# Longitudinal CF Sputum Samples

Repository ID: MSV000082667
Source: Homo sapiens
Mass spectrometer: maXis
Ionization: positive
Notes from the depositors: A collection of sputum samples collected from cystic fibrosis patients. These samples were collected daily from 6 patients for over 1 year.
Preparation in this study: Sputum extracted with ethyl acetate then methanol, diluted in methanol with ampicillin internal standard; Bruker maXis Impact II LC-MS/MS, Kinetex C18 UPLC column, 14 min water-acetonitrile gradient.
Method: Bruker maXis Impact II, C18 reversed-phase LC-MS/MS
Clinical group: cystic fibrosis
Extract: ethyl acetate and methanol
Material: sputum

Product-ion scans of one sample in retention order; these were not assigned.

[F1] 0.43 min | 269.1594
+++ (50-100%): 137.0449 | ++ (10-50%): 119.0352 110.0690 | + (0-10%): 152.0549 138.0439 93.0442 86.0947 82.0427

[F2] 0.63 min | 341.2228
+++ (50-100%): 110.0704 | ++ (10-50%): 280.1634 276.1693 274.2115 229.1543 228.2074 215.1380 185.1279 120.0803 | + (0-10%): 332.7065 319.7186 315.2029 309.1435 297.1900 284.1935 239.1401 236.1758 231.0944 175.1419 136.0747 129.1026 84.0818

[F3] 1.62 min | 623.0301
+++ (50-100%): 623.0244 558.0224 539.9987 | ++ (10-50%): 611.9010 543.0468 464.9940 464.4341 455.9807 431.8444 425.1244 414.9954 395.9624 376.8205 351.9703 284.0959 250.0089 206.9627 204.0609 162.0318 152.0350 129.1098

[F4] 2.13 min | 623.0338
+++ (50-100%): 623.0258 540.0042 477.9821 | ++ (10-50%): 563.8115 541.9981 524.0515 490.5858 471.1189 462.0110 456.9864 440.9854 397.0072 393.0273 354.9388 352.9460 351.9762 292.8952 249.0513 245.9364 243.1324 189.0764 139.0613

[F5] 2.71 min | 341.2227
+++ (50-100%): 110.0704 | ++ (10-50%): 280.1638 274.2114 185.1270 175.1422 | + (0-10%): 341.2204 332.7065 315.2021 297.1930 281.1661 276.1631 269.1942 263.1780 253.1639 236.1775 212.1433 191.1196 183.1453 136.0741 129.1035 111.0726 84.0811

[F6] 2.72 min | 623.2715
+++ (50-100%): 355.1659 203.1030 | ++ (10-50%): 620.3407 570.2385 562.2636 498.2514 486.8240 479.4824 445.1645 439.1797 426.1679 348.1662 337.1486 332.1076 323.1714 319.1461 294.1282 270.0021 260.1497 255.1394 182.0802 113.0711

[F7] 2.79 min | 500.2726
+++ (50-100%): 500.2712 498.2980 | ++ (10-50%): 493.7551 408.7174 399.7097 399.2363 390.7021 387.1845 369.1759 351.1659 300.1530 299.1809 243.1294 240.1337 230.1072 229.1524 212.1009 209.1382 201.1223 189.1194 143.1205 129.1032

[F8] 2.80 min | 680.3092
+++ (50-100%): 680.3071 348.1644 | ++ (10-50%): 560.2384 451.1933 349.1700 333.1435 332.1447 320.1752 185.0882 110.0722 | + (0-10%): 678.4014 677.3910 677.3376 578.2550 561.2360 477.2849 469.2106 247.0812 235.1204 235.0886 219.0781 213.0861

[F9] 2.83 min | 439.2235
+++ (50-100%): 354.1692 215.1382 143.1189 | ++ (10-50%): 425.1506 424.1443 396.1504 378.1420 356.1464 354.6715 352.1945 331.1688 267.1068 227.1016 221.1044 199.1063 171.1107 136.0720 129.1030 110.0716 | + (0-10%): 350.1522 231.1034 211.1444

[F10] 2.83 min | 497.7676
+++ (50-100%): 369.1758 240.1339 129.1037 | ++ (10-50%): 497.7680 496.2417 495.2132 482.2558 399.2332 397.1635 387.1942 351.1661 313.1838 261.1435 243.1305 230.1135 229.1232 226.1191 187.1051 143.1225 136.0579 120.0830 110.0708

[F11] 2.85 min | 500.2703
+++ (50-100%): 369.1772 240.1343 129.1005 | ++ (10-50%): 500.2688 498.3040 474.2282 351.1656 243.1359 241.1336 223.1078 222.1217 215.1426 197.1283 195.1102 | + (0-10%): 387.1881 345.2143 333.1584 159.0760 139.0920 136.0750 113.0724 86.0960

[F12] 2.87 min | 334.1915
+++ (50-100%): 239.1112 | ++ (10-50%): 323.1433 322.1493 299.1391 296.1329 281.1235 278.1194 249.0982 244.1565 229.1524 217.1105 195.0902 189.0709 188.0708 170.0940 167.0886 166.0600 143.1150 136.0745 129.1023 120.0820 110.0716

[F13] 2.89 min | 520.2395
+++ (50-100%): 520.2366 294.1800 129.1009 120.0787 | ++ (10-50%): 356.1407 246.1385 243.1313 241.0940 235.1061 231.0959 229.1517 227.0627 215.1394 203.1012 187.1078 181.0622 173.1260 147.1122 136.0768 132.1006 130.0818 110.0704

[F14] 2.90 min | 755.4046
+++ (50-100%): 755.4125 526.2975 230.1137 | ++ (10-50%): 713.4670 527.3021 509.2671 508.2817 498.2974 439.2264 438.2360 427.2483 413.2108 398.2372 396.1953 386.2225 385.2185 344.2004 343.1948 325.1467 285.1546 231.1124 214.1177

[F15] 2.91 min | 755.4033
+++ (50-100%): 755.4023 526.2999 343.1971 230.1150 | ++ (10-50%): 527.2922 515.2531 509.2846 499.3102 498.2989 481.2744 445.2209 438.2349 413.2148 398.2375 395.1954 385.2168 342.1776 325.1553 285.1559 214.1224 200.1035 110.0701

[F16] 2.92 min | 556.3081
+++ (50-100%): 230.1112 | ++ (10-50%): 540.2783 411.2386 410.1598 241.0882 231.1192 231.0880 228.1348 227.1011 215.1287 214.1215 213.0867 212.1004 201.1209 197.1288 195.0872 186.1201 171.1134 136.0733 129.1005 120.0815 110.0703

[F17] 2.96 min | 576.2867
+++ (50-100%): 576.2851 | ++ (10-50%): 574.2952 573.2867 471.2367 348.1636 321.1781 234.1434 229.1551 229.1231 187.1054 129.0996 110.0716 | + (0-10%): 573.3338 560.2507 457.2358 443.2369 349.1664 330.1650 320.1737 301.0742 188.1124 136.0749

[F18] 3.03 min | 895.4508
+++ (50-100%): 895.4478 | ++ (10-50%): 693.3643 | + (0-10%): 893.4452 695.3721 694.3574 676.3285 668.3224 665.3551 653.3001 617.3151 580.2745 556.3189 484.7121 483.2150 482.2648 466.1987 413.2381 369.1754 256.1313 244.1278 229.1499 203.1019

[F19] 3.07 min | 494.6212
+++ (50-100%): 456.2912 399.2328 263.1360 243.1350 230.1136 230.0751 215.1375 166.0853 136.0730 129.1001 | ++ (10-50%): 457.2941 364.1990 268.1368 264.1402 231.1679 231.0845 230.1481 229.1563 195.0841 173.1279 119.0808 110.0658

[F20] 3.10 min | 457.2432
+++ (50-100%): 229.1526 215.1378 | ++ (10-50%): 441.2858 345.2173 272.1604 264.1019 243.1335 240.1292 230.1545 230.1136 230.0774 229.1224 227.1087 201.1217 199.1093 185.1624 173.1266 136.0734 132.0997 129.1007 120.0789 110.0710

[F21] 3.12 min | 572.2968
+++ (50-100%): 229.1555 | ++ (10-50%): 572.2996 543.2616 465.2315 464.7256 459.2003 458.2057 444.2077 442.2349 416.1926 357.2094 343.1972 298.1405 231.0979 230.1207 215.1405 203.1007 201.1232 199.0690 187.1062 132.1002 129.1007

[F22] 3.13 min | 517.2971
+++ (50-100%): 386.2084 315.1638 297.1559 287.1338 269.1612 269.1277 243.1305 231.0604 229.1548 229.1149 217.1154 215.1369 203.1015 201.1228 197.1275 132.1012 110.0676 | ++ (10-50%): 231.1676 186.0865 173.1271 158.0465 88.0366

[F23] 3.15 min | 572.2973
+++ (50-100%): 229.1560 | ++ (10-50%): 572.3015 570.3077 569.3387 442.2220 428.2562 416.1911 358.1968 343.1598 328.2224 300.1883 274.1429 258.1510 245.1866 243.1333 231.0945 215.1379 203.1035 201.1238 187.1092 136.0727 116.0730

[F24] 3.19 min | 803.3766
+++ (50-100%): 803.3718 686.3011 668.2884 415.2532 | ++ (10-50%): 801.3987 687.2974 669.2830 658.2974 650.2853 640.2845 573.2188 560.3060 559.3058 555.1995 472.2763 458.2212 442.2449 424.2203 357.1776 311.1361 298.1702 229.1485

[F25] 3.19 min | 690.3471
+++ (50-100%): 435.1894 | ++ (10-50%): 690.3408 688.3444 506.2332 357.1762 329.1812 268.1264 251.1026 243.1372 233.0975 231.1178 185.1280 185.0918 141.1001 | + (0-10%): 553.2927 417.1774 399.1605 353.2212 286.1366 245.1804 229.1537 157.1295

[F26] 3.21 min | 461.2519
+++ (50-100%): 215.1387 201.1219 | ++ (10-50%): 329.1811 284.1589 263.1402 249.1242 247.1277 243.1288 240.1337 229.1544 229.1156 228.1332 217.1147 217.0813 213.1215 200.1360 187.1438 187.1076 183.1104 150.0579 132.0998 86.0971

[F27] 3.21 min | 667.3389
+++ (50-100%): 230.1127 | ++ (10-50%): 438.2333 392.2170 325.1502 298.1566 297.1546 229.1528 | + (0-10%): 667.3314 665.3610 410.2384 326.1564 279.0906 261.1212 242.1528 240.1132 231.1135 216.0944 213.0872 201.1246 171.1127 133.0617 120.0782

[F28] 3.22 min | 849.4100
+++ (50-100%): 849.4097 | ++ (10-50%): 502.2489 348.1694 | + (0-10%): 835.4305 831.3884 718.3138 661.2935 639.3113 621.3664 560.2384 503.2487 498.3058 473.2201 425.7641 378.1762 320.1700 314.1295 302.1048 300.1512 215.1364 132.1025 110.0696

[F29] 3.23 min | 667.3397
+++ (50-100%): 230.1123 | ++ (10-50%): 343.1961 325.1501 297.1551 231.1157 | + (0-10%): 440.2488 438.2362 410.2350 407.2502 392.2148 389.1834 326.1480 298.1621 279.1332 279.0921 229.1545 227.0993 215.1400 213.0847 211.1427 201.1222 129.1020

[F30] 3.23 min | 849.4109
+++ (50-100%): 849.4080 | ++ (10-50%): 502.2482 348.1655 | + (0-10%): 847.3831 846.4384 845.4180 832.4161 807.9952 661.2943 643.3018 639.3165 561.2475 560.2638 503.2515 498.3016 445.2185 320.1674 263.1403 230.1145 229.1534 201.1246 110.0717

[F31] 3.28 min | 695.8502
+++ (50-100%): 695.8514 357.1760 244.0908 | ++ (10-50%): 694.3229 693.3854 687.3501 684.3665 674.8447 674.3446 667.3450 613.3345 596.3112 574.3040 514.2549 497.2364 493.2048 468.2594 351.2000 271.1756 230.1126 226.0810 215.1434

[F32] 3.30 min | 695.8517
+++ (50-100%): 695.8450 357.1749 244.0929 | ++ (10-50%): 693.3670 692.8284 687.3373 684.3751 675.3541 674.3421 613.3274 564.2509 514.2605 498.2324 497.2303 479.2151 438.2378 358.1799 352.1981 252.1394 217.1142 216.0966 215.1410

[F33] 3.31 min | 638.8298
+++ (50-100%): 637.2894 481.2814 414.2339 400.2129 382.2054 215.1373 | ++ (10-50%): 637.3259 636.3383 636.3115 635.3111 629.8244 526.2913 482.2570 464.2397 419.1560 413.2145 384.1940 383.2087 247.1104 243.1345 230.1127 229.1189

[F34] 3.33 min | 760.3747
+++ (50-100%): 760.3658 | ++ (10-50%): 743.3433 718.3557 717.4113 717.3583 629.2864 568.3011 515.2496 497.2365 485.3062 454.2323 415.2498 405.1830 387.1678 357.1768 339.2016 330.1401 300.1537 273.1534 230.1145 229.1519 229.1173

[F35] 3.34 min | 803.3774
+++ (50-100%): 803.3774 686.2994 668.2890 555.2047 415.2527 | ++ (10-50%): 785.3593 687.3004 669.2887 658.2999 650.2770 640.2950 573.2127 559.3072 472.2734 442.2296 424.2183 416.2554 389.1300 337.1855 329.1441 311.1329 298.1744

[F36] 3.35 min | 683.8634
+++ (50-100%): 683.8630 | ++ (10-50%): 682.3198 681.3853 674.3663 471.2928 470.2955 467.2618 230.1143 229.1555 | + (0-10%): 681.3419 680.8087 585.3347 566.3300 543.2800 500.2657 486.2588 439.2621 369.1755 286.1752 247.1096 226.1140 215.1373

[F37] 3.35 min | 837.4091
+++ (50-100%): 837.4113 794.4070 | ++ (10-50%): 821.3848 820.3896 796.4153 672.3242 656.3138 638.2786 629.3207 623.2830 614.3571 606.2573 515.2436 452.2163 441.1745 366.1385 357.1775 306.1451 301.1127 244.0945 215.1409 187.1502

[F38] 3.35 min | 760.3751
+++ (50-100%): 760.3678 | ++ (10-50%): 757.3431 743.3616 717.3692 515.2418 497.2329 485.2083 471.2552 444.2082 405.1830 384.1519 359.1254 357.1814 356.1836 300.1525 273.1214 270.1407 268.1660 230.1113 229.1150 215.1134 201.1211

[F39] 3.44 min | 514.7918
+++ (50-100%): 514.7946 | ++ (10-50%): 512.3193 458.7549 458.2479 385.2187 312.1950 286.1720 286.1370 243.1323 229.1537 215.1367 201.1211 185.1276 | + (0-10%): 460.2506 386.2107 357.2140 357.1749 226.1199 217.1216 203.1047 200.1401 84.0443

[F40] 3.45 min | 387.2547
+++ (50-100%): 290.7193 287.2184 263.1381 | ++ (10-50%): 387.2552 370.2883 353.2609 304.7162 291.2191 288.2199 285.1970 270.1937 268.1767 254.1699 253.1633 247.1828 242.1929 201.1232 185.1003 166.0838 143.1161 129.1003 120.0786

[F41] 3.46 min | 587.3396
+++ (50-100%): 584.3618 357.1739 243.1342 229.1565 215.1380 197.1237 | ++ (10-50%): 358.1760 340.1559 309.1190 245.0733 240.1307 233.1587 230.0768 229.1227 202.1333 201.1218 187.1426 185.1652 173.1272 170.0606 136.0750 129.0657

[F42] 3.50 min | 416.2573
+++ (50-100%): 383.2761 355.2794 156.0763 | ++ (10-50%): 397.2100 384.2817 376.2041 371.1915 356.2816 355.2097 300.1557 284.1233 270.1916 242.1976 231.1230 225.1686 201.1223 200.1385 155.0814 143.1168 129.1012 110.0710 86.0953

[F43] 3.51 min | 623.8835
+++ (50-100%): 623.8819 622.0284 | ++ (10-50%): 622.3115 621.3187 505.2332 504.2421 361.1684 357.1887 346.1386 343.1611 261.1597 201.1218 156.0749 129.1014 | + (0-10%): 457.2337 284.1756 263.1444 245.0767 243.1293 233.1681 232.1288 215.1396

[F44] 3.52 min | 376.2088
+++ (50-100%): 229.1538 215.1382 | ++ (10-50%): 357.2462 263.1395 245.0714 243.1314 235.1150 231.1508 231.1036 230.1535 217.0806 211.1524 201.1181 197.1284 158.1189 129.1010 121.0837 120.0815 116.0709 102.0561 86.0940 84.0790

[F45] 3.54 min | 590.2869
+++ (50-100%): 439.2310 239.1031 182.0821 136.0744 | ++ (10-50%): 590.2806 459.2127 422.2269 421.2196 368.1459 351.1353 350.1335 344.1774 340.1639 322.1475 304.1288 293.1134 263.1361 229.1565 215.1382 211.1429 201.1205 193.0965

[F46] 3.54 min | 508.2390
+++ (50-100%): 230.0756 202.0802 201.1224 | ++ (10-50%): 343.1605 284.1290 279.1698 264.1394 229.1584 215.1355 203.0826 187.1056 185.0568 184.0710 167.0458 166.0826 159.0919 157.0607 143.0451 141.0999 120.0770 110.0710 86.0947

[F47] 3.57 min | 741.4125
+++ (50-100%): 741.4128 | ++ (10-50%): 610.3169 511.2472 398.1642 | + (0-10%): 739.5142 628.3322 611.3157 583.3258 582.3215 555.2419 512.2515 497.2294 494.2263 400.2201 326.1699 270.1075 231.1687 229.1547 215.1382 211.1427 201.1204 183.1481

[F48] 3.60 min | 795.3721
+++ (50-100%): 795.3745 580.2764 | ++ (10-50%): 679.2915 678.2891 660.2870 581.2889 522.2422 515.2292 497.2130 463.2114 436.2078 435.2044 421.2137 412.1903 384.1869 300.1375 229.1535 227.1033 216.0978 215.1359 201.1235 169.0956

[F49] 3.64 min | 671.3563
+++ (50-100%): 443.2495 326.1713 227.1005 | ++ (10-50%): 444.2495 229.1530 229.1161 201.1221 199.1071 187.1423 | + (0-10%): 554.2803 520.2474 455.2122 425.2389 327.1765 298.1743 277.1190 245.0766 228.1032 217.1513 215.1390 120.0816 118.0862

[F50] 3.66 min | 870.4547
+++ (50-100%): 870.4531 628.3271 | ++ (10-50%): 740.3616 739.3599 721.3501 640.2912 629.3309 622.2855 497.2349 398.1648 | + (0-10%): 852.4446 641.2933 630.3326 623.2767 612.3001 611.3029 610.3124 511.2488 498.2322 399.1698 287.1343 213.0857

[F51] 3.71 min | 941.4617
+++ (50-100%): 941.4609 741.3439 | ++ (10-50%): 743.3506 742.3455 703.3608 574.3225 503.2486 374.2079 211.1439 | + (0-10%): 760.3810 704.3578 685.3553 561.2732 560.2715 556.3088 532.2134 531.2036 475.2477 298.1753 293.1110 229.1548 183.1472

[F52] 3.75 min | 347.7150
+++ (50-100%): 251.1491 223.1564 | ++ (10-50%): 344.1705 302.1612 268.1757 250.1689 233.1400 178.1345 120.0788 110.0705 86.0956 | + (0-10%): 345.1748 334.1862 322.1943 252.1523 242.1525 224.1630 179.1343 136.0763 132.1044 129.1026 111.0743

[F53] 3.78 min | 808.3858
+++ (50-100%): 808.3879 448.2162 349.1519 229.1516 | ++ (10-50%): 806.4148 805.3854 699.3679 698.8763 677.2966 620.2942 607.3200 567.2753 562.2642 476.2201 464.2177 373.2011 331.1438 329.1387 321.1520 202.0839 197.1260 155.0786

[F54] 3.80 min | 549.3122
+++ (50-100%): 547.3103 546.3031 285.1553 270.1810 229.1544 215.1370 166.0878 120.0816 | ++ (10-50%): 414.2367 355.2703 316.1484 286.1429 263.1409 257.1556 256.1645 230.1585 230.1170 187.1082 172.0704 157.1316 129.1024 84.0462

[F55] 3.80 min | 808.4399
+++ (50-100%): 808.4421 | ++ (10-50%): 806.9099 806.4088 806.3500 806.1438 805.4357 804.4083 607.3069 604.3044 583.3762 566.3104 548.2856 528.3077 439.2599 435.2248 384.2247 362.1719 303.1318 263.1377 229.1546 215.1376 166.0855

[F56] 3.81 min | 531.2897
+++ (50-100%): 215.1384 | ++ (10-50%): 531.2862 362.2054 350.6912 229.1539 217.0815 120.0795 | + (0-10%): 399.2209 344.1951 318.1804 302.1520 301.1557 286.1366 272.1786 263.1346 256.0917 201.1237 187.1417 173.1295 171.1081 159.0926 129.1037

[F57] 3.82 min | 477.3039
+++ (50-100%): 227.1748 215.1388 199.1808 | ++ (10-50%): 468.2463 397.2067 369.2161 364.2223 331.2300 308.1806 307.6777 284.1226 276.1318 229.1555 229.1158 228.1749 218.1444 216.1432 205.0967 200.1870 173.1262 120.0807 86.0935

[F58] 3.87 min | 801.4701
+++ (50-100%): 801.4736 500.3065 | ++ (10-50%): 671.3784 670.3766 653.3689 652.3630 587.3392 572.3152 571.3076 553.2972 501.3055 456.2440 369.2130 357.1792 341.2183 270.1460 | + (0-10%): 783.4523 569.3255 339.1613 302.1535 229.1548 187.1452

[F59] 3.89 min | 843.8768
+++ (50-100%): 843.8769 | ++ (10-50%): 841.4639 840.4155 643.2571 572.2137 501.1826 | + (0-10%): 829.7853 811.0775 783.2120 774.3584 686.3484 644.2607 596.2640 563.2388 502.1872 473.2825 471.2433 459.2498 388.0976 245.1767 240.1001 227.1042

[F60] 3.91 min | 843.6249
+++ (50-100%): 843.6257 | + (0-10%): 841.4666 841.3809 840.4374 840.3661 839.8750 839.4497 839.3720 837.3728 643.2567 634.3076 631.2885 573.2266 572.2200 542.3084 509.1961 501.1788 473.2385 388.1032
